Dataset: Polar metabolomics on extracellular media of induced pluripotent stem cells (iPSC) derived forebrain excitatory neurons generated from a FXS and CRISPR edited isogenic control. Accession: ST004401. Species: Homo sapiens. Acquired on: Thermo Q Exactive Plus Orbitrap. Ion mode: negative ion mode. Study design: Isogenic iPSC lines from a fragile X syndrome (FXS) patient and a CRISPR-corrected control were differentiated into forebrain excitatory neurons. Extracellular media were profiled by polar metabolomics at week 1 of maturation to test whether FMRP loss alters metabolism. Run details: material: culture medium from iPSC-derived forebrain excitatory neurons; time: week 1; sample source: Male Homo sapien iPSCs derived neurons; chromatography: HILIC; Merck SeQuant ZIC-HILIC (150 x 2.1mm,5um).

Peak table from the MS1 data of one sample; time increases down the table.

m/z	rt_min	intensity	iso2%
658.245	7.04	3.0e4	-
135.044	7.06	1.6e5	-
279.095	7.06	5.7e4	-
151.039	7.06	4.8e4	-
153.030	7.08	6.6e4	-
190.062	7.08	6.2e4	-
195.067	7.08	5.9e4	-
119.035	7.08	4.8e4	-
308.013	7.08	4.8e4	-
227.068	7.08	4.6e4	-
390.065	7.08	4.6e4	-
122.054	7.08	4.5e4	-
90.026	7.08	4.5e4	-
167.107	7.08	4.3e4	-
489.126	7.08	4.2e4	31
92.032	7.08	3.9e4	-
164.065	7.08	3.8e4	-
248.079	7.08	3.5e4	-
240.143	7.08	3.1e4	-
235.083	7.08	2.9e4	-
260.063	7.13	6.6e4	-
300.056	7.13	3.8e4	-
477.170	7.13	3.1e4	-
278.074	7.13	4.1e4	-
117.019	7.15	1.3e5	-
97.003	7.15	4.7e4	-
130.081	7.15	3.1e4	-
72.008	7.15	3.0e4	-
116.066	7.18	4.6e4	-
272.057	7.18	3.4e4	-
251.101	7.18	3.0e4	-
156.066	7.20	3.9e4	-
78.966	7.20	3.2e4	-
173.957	7.22	5.1e4	-
220.007	7.22	4.6e4	-
185.154	7.22	3.8e4	-
74.992	7.25	1.1e5	-
117.020	7.25	8.7e4	-
100.984	7.25	7.7e4	-
76.003	7.25	6.4e4	-
147.055	7.25	5.2e4	-
187.073	7.25	4.9e4	-
291.016	7.25	4.8e4	-
240.871	7.25	4.8e4	-
92.032	7.25	4.6e4	-
149.035	7.25	4.3e4	-
219.088	7.25	3.9e4	-
259.095	7.25	3.4e4	-
139.014	7.25	3.2e4	-
234.872	7.25	3.0e4	-
154.946	7.27	1.8e5	-
172.097	7.27	1.3e5	-
215.067	7.27	7.9e4	-
180.957	7.27	5.4e4	-
168.049	7.27	5.3e4	-
98.035	7.27	5.1e4	-
180.033	7.27	4.9e4	-
149.054	7.27	4.4e4	-
94.037	7.27	3.7e4	-
203.082	7.27	3.5e4	-
160.070	7.27	3.4e4	-
238.870	7.27	3.1e4	-
136.014	7.27	3.1e4	-
222.098	7.27	3.1e4	-
155.045	7.27	3.0e4	-
119.975	7.27	2.9e4	-
122.966	7.30	6.4e4	-
206.046	7.30	6.0e4	-
115.003	7.30	4.4e4	-
71.012	7.30	3.6e4	-
148.961	7.30	3.1e4	-
142.086	7.30	3.0e4	-
162.959	7.32	1.3e5	-
194.905	7.32	5.8e4	-
196.935	7.32	4.6e4	-
140.977	7.32	4.1e4	-
139.006	7.32	4.0e4	-
220.101	7.32	3.7e4	-
123.901	7.32	3.6e4	-
188.939	7.32	3.4e4	-
262.908	7.32	3.3e4	-
164.038	7.34	1.3e5	-
156.942	7.34	8.7e4	-
228.932	7.34	8.4e4	-
222.915	7.34	5.6e4	-
140.965	7.34	4.2e4	-
246.930	7.34	3.1e4	-
78.917	7.37	2.5e5	-
167.020	7.39	5.3e4	-
90.932	7.39	4.9e4	-
180.925	7.39	4.4e4	-
107.049	7.39	3.3e4	-
134.893	7.42	2.6e5	-
224.013	7.42	3.6e4	-
255.822	7.42	3.6e4	-
142.916	7.42	3.4e4	-
468.130	7.42	3.1e4	-
140.918	7.42	3.1e4	-
257.819	7.42	4.2e4	-
96.968	7.44	2.4e5	-
209.787	7.49	6.9e4	-
119.946	7.49	5.2e4	-
252.884	7.49	4.5e4	-
252.838	7.49	3.1e4	-
254.882	7.51	6.5e4	-
174.828	7.51	4.6e4	-
211.784	7.51	4.5e4	-
210.785	7.51	3.6e4	-
76.003	7.51	3.0e4	-
165.040	7.54	2.5e5	-
199.804	7.54	2.0e5	-
134.864	7.54	1.6e5	-
122.071	7.54	1.3e5	-
212.883	7.54	1.1e5	-
169.833	7.54	9.0e4	-
126.902	7.54	7.3e4	-
207.789	7.54	5.1e4	-
205.092	7.54	4.0e4	-
255.837	7.54	3.5e4	-
256.836	7.54	3.0e4	-
328.169	7.54	2.3e5	-
138.874	7.56	1.7e5	-
251.107	7.56	1.5e5	5
330.166	7.56	7.7e4	-
417.180	7.56	6.5e4	32
329.153	7.56	5.1e4	-
258.837	7.56	5.0e4	-
353.056	7.56	4.8e4	-
212.928	7.56	4.5e4	-
206.791	7.56	3.8e4	-
136.032	7.56	3.7e4	-
215.056	7.56	3.5e4	-
234.803	7.56	3.4e4	-
289.070	7.56	3.4e4	-
136.891	7.59	1.6e5	-
209.934	7.59	1.6e5	-
154.868	7.59	1.5e5	-
110.925	7.59	1.1e5	-
336.899	7.59	1.1e5	-
262.996	7.59	9.3e4	-
211.931	7.59	7.3e4	-
329.172	7.59	5.0e4	-
252.941	7.59	6.8e4	-
277.931	7.59	3.2e4	-
152.871	7.61	2.5e5	-
173.046	7.61	2.0e5	-
136.876	7.61	1.8e5	-
185.083	7.61	1.4e5	-
154.946	7.61	9.0e4	-
274.094	7.61	8.8e4	-
329.923	7.61	7.9e4	-
174.860	7.61	7.7e4	-
178.858	7.61	7.3e4	-
176.057	7.61	6.8e4	-
140.871	7.61	6.5e4	-
159.905	7.61	5.9e4	-
217.072	7.61	5.3e4	-
219.088	7.61	5.2e4	-
162.030	7.61	5.1e4	-
153.030	7.61	4.7e4	-
214.880	7.61	4.1e4	-
220.083	7.61	3.6e4	-
72.992	7.61	3.5e4	-
414.129	7.61	3.3e4	-
328.925	7.61	3.2e4	-
268.096	7.61	3.1e4	-
314.086	7.61	7.6e4	-
189.077	7.63	2.7e5	-
198.078	7.63	2.7e5	-
198.954	7.63	2.6e5	-
107.024	7.63	2.4e5	-
119.024	7.63	2.0e5	-
212.093	7.63	1.9e5	-
158.046	7.63	1.9e5	-
276.932	7.63	1.9e5	-
225.089	7.63	1.9e5	-
184.062	7.63	1.9e5	-
230.103	7.63	1.8e5	-
213.089	7.63	1.8e5	-
146.035	7.63	1.7e5	-
116.024	7.63	1.6e5	-
201.077	7.63	1.5e5	-
190.072	7.63	1.5e5	-
164.046	7.63	1.4e5	-
314.906	7.63	1.4e5	-
332.916	7.63	1.3e5	-
188.092	7.63	1.2e5	-
211.073	7.63	1.2e5	-
196.062	7.63	1.2e5	-
152.045	7.63	1.2e5	-
174.066	7.63	1.2e5	-
161.082	7.63	1.1e5	-
142.040	7.63	1.1e5	-
175.024	7.63	1.1e5	-
191.093	7.63	1.0e5	-
117.020	7.63	1.0e5	-
169.051	7.63	1.0e5	-
199.062	7.63	1.0e5	-
120.019	7.63	9.9e4	-
292.892	7.63	9.8e4	-
